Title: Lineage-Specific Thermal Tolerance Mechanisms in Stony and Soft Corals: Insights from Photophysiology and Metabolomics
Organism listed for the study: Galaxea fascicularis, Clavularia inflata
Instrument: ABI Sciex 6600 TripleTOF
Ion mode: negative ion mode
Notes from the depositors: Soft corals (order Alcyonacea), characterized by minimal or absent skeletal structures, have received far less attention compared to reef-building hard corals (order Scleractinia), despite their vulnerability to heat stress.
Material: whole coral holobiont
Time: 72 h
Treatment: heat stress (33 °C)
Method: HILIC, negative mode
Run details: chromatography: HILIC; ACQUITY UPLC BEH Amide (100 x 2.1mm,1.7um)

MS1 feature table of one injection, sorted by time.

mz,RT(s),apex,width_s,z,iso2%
393.048,71,2.6e3,11,-,-
284.991,71,2.5e3,25,-,-
231.098,71,2.4e3,6,-,-
637.264,72,2.6e4,7,1,-
673.240,72,2.1e4,7,1,42
700.259,72,1.8e4,8,1,-
171.077,72,9.9e3,9,-,-
292.121,72,9.7e3,14,-,-
821.535,72,6.9e3,12,-,-
300.039,72,5.6e3,13,-,-
415.178,72,4.4e3,7,-,-
283.118,72,4.2e3,17,-,-
220.146,72,3.4e3,51,-,-
670.186,72,2.9e3,5,-,-
271.205,72,2.5e3,3,-,-
785.448,72,1.1e4,9,1,-
787.463,72,9.8e3,9,-,-
593.234,72,9.3e3,7,-,-
818.520,72,5.1e3,7,-,-
647.449,72,4.4e3,7,-,-
121.029,72,4.3e3,72,-,-
172.025,72,4.1e3,20,-,-
406.124,72,3.8e3,24,-,-
215.103,72,3.8e3,9,-,-
275.015,72,3.6e3,9,-,-
148.040,72,3.3e3,22,-,-
276.087,72,2.8e3,15,-,-
214.071,72,2.5e3,7,-,-
789.480,73,1.5e4,12,1,-
227.200,73,1.1e4,19,-,-
712.534,73,7.6e3,8,-,-
755.484,73,6.9e3,14,-,-
347.220,73,4.4e3,9,-,-
141.018,73,2.4e3,13,-,-
100.929,73,2.4e3,16,-,-
777.554,73,2.2e3,7,-,-
949.585,73,2.1e3,6,-,-
943.535,73,1.9e3,4,-,-
659.501,73,1.7e3,9,-,-
262.988,74,5.0e3,75,-,-
